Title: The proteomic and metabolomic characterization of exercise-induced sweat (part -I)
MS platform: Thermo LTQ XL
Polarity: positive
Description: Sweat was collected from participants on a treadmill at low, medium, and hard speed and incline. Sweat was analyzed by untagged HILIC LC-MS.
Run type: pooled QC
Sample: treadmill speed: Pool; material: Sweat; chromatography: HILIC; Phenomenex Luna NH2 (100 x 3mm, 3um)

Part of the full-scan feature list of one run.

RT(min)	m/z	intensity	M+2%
10.75	150.112	3.1e5	-
10.75	208.040	2.1e5	-
10.76	84.960	2.3e5	-
10.77	166.086	2.3e5	-
10.77	171.005	1.5e5	-
10.83	186.882	2.0e5	-
10.85	166.086	2.3e5	-
10.86	139.119	1.2e6	-
10.86	124.100	7.9e5	-
10.92	72.081	2.8e5	-
10.97	94.062	3.3e5	-
10.99	70.065	1.8e5	-
11.03	166.086	2.0e5	-
11.07	186.870	3.0e5	-
11.08	132.102	2.5e6	-
11.08	122.084	1.5e5	-
11.08	166.086	2.0e5	-
11.20	94.062	1.9e5	-
11.20	72.080	1.7e5	-
11.27	94.062	2.2e5	-
11.28	195.122	3.0e5	-
11.29	115.086	3.3e5	-
11.29	72.080	2.6e5	-
11.34	115.086	2.2e5	-
11.35	74.060	2.6e5	-
11.36	171.149	1.6e5	-
11.39	60.057	5.9e5	-
11.40	195.122	2.4e5	-
11.42	166.086	2.1e5	-
11.42	83.060	2.1e5	-
11.44	115.086	2.4e5	-
11.45	166.085	1.6e5	-
11.47	186.876	2.4e5	-
11.47	83.060	1.8e5	-
11.50	124.100	7.0e5	-
11.50	186.866	2.0e5	-
11.52	72.080	2.1e5	-
11.53	122.084	2.5e5	-
11.54	94.062	3.9e5	-
11.54	195.122	2.1e5	-
11.54	166.086	2.8e5	-
11.56	83.060	2.2e5	-
11.57	70.065	1.5e5	-
11.60	73.076	1.7e5	-
11.60	74.060	3.2e5	-
11.64	186.872	2.4e5	-
11.66	195.122	2.5e5	-
11.68	115.086	1.5e5	-
11.68	61.039	1.9e5	-
11.70	83.060	2.2e5	-
11.76	72.081	1.9e5	-
11.77	70.065	1.6e5	-
11.79	83.060	2.2e5	-
11.81	132.102	3.6e6	-
11.81	90.055	2.1e6	-
11.81	118.086	1.8e6	-
11.81	86.096	4.1e5	-
11.81	122.085	1.9e5	-
11.88	72.081	1.9e5	-
11.88	150.058	3.4e5	-
11.88	70.065	2.2e5	-
11.90	76.039	7.6e5	-
11.94	186.877	2.4e5	-
11.94	120.065	2.0e5	-
11.94	73.076	1.8e5	-
11.95	167.012	3.2e5	-
11.95	83.060	2.8e5	-
11.96	122.084	3.5e5	-
11.96	195.122	2.0e5	-
11.98	72.080	2.3e5	-
11.99	120.065	1.6e5	-
12.03	106.049	2.0e5	-
12.03	186.883	2.1e5	-
12.05	72.080	1.6e5	-
12.06	70.065	1.7e5	-
12.07	186.860	2.5e5	-
12.08	73.076	1.7e5	-
12.09	124.100	1.9e5	-
12.12	83.060	1.5e5	-
12.13	86.096	4.1e5	-
12.13	72.081	1.9e5	-
12.15	150.058	4.5e5	-
12.17	186.868	2.3e5	-
12.18	116.070	1.3e6	-
12.20	166.086	5.5e5	-
12.21	120.065	2.4e5	-
12.22	72.080	2.1e5	-
12.23	124.100	1.6e5	-
12.23	186.864	2.1e5	-
12.24	70.065	2.4e5	-
12.25	94.062	1.7e5	-
12.35	84.081	1.6e5	-
12.36	72.080	1.6e5	-
12.37	122.084	2.0e5	-
12.40	72.080	1.6e5	-
12.42	90.091	1.5e5	-
12.43	70.065	2.0e5	-
12.44	186.876	2.3e5	-
12.46	139.119	2.1e5	-
12.49	122.084	1.9e5	-
12.50	90.091	1.6e5	-
12.50	87.091	1.5e5	-
12.51	72.081	1.5e5	-
12.53	139.118	1.8e5	-
12.55	87.091	2.0e5	-
12.56	70.065	2.2e5	-
12.57	122.084	1.8e5	-
12.59	75.099	2.0e5	-
12.59	73.076	1.6e5	-
12.60	251.185	1.5e5	-
12.61	86.096	1.9e5	-
12.62	105.042	1.7e5	-
12.63	90.091	2.3e5	-
12.63	72.081	1.7e5	-
12.64	251.184	1.7e5	-
12.65	79.990	2.2e5	-
12.66	76.039	1.8e5	-
12.66	195.122	3.8e5	-
12.66	75.100	2.0e5	-
12.66	122.084	2.4e5	-
12.67	86.096	2.3e5	-
12.67	105.042	1.9e5	-
12.69	70.065	2.2e5	-
12.70	73.076	1.5e5	-
12.71	186.856	1.8e5	-
12.71	74.060	3.8e5	-
12.72	139.119	1.7e5	-
12.73	76.039	1.5e5	-
12.74	186.880	2.0e5	-
12.76	87.092	1.7e5	-
12.76	122.084	1.7e5	-
12.77	72.081	1.6e5	-
12.78	73.076	1.5e5	-
12.79	70.065	1.7e5	-
12.79	90.091	2.5e5	-
12.79	72.081	1.5e5	-
12.84	70.065	1.7e5	-
12.84	166.086	2.0e5	-
12.84	75.099	1.7e5	-
12.85	139.119	1.8e5	-
12.85	79.989	1.8e5	-
12.85	90.091	2.6e5	-
12.86	70.065	1.6e5	-
12.88	84.080	1.7e5	-
12.88	72.080	2.1e5	-
12.93	139.119	1.6e5	-
12.98	86.096	2.4e5	-
13.00	72.080	2.0e5	-
13.00	75.100	1.7e5	-
13.01	76.039	1.7e5	-
13.02	186.859	1.9e5	-
13.03	73.076	1.6e5	-
13.04	79.989	1.5e5	-
13.04	70.065	1.8e5	-
13.05	72.080	1.8e5	-
13.07	122.084	1.7e5	-
13.08	124.086	1.7e5	-
13.10	124.086	1.6e5	-
13.11	186.887	1.9e5	-
13.12	122.085	1.5e5	-
13.21	186.889	1.8e5	-
13.22	86.096	2.3e5	-
13.24	79.989	1.6e5	-
13.30	79.989	1.5e5	-
13.33	186.880	2.1e5	-
13.33	70.065	1.7e5	-
13.34	72.080	1.5e5	-
13.37	212.149	1.5e5	-
13.38	186.875	1.9e5	-
13.41	79.989	1.6e5	-
13.43	70.065	2.1e5	-
13.46	124.087	1.8e5	-
13.52	186.861	1.5e5	-
13.52	75.099	1.7e5	-
13.52	70.065	1.5e5	-
13.55	87.092	1.5e5	-
13.56	84.081	1.8e5	-
13.57	75.100	2.0e5	-
13.58	86.096	1.8e5	-
13.63	90.091	2.4e5	-
13.64	70.065	1.6e5	-
13.68	217.104	1.5e5	-
13.71	75.100	2.0e5	-
13.73	124.087	2.0e5	-
13.74	90.091	2.0e5	-
13.75	79.989	1.6e5	-
13.76	217.104	1.6e5	-
13.79	90.091	1.6e5	-
13.83	79.989	1.8e5	-
13.84	86.096	1.6e5	-
13.95	86.096	1.9e5	-
14.00	186.875	1.6e5	-
14.02	75.100	1.6e5	-
14.04	79.989	2.7e5	-
14.04	124.086	2.4e5	-
14.05	186.876	1.8e5	-
14.06	83.060	1.5e5	-
14.07	186.881	1.6e5	-
14.14	186.868	1.9e5	-
14.20	75.100	1.5e5	-
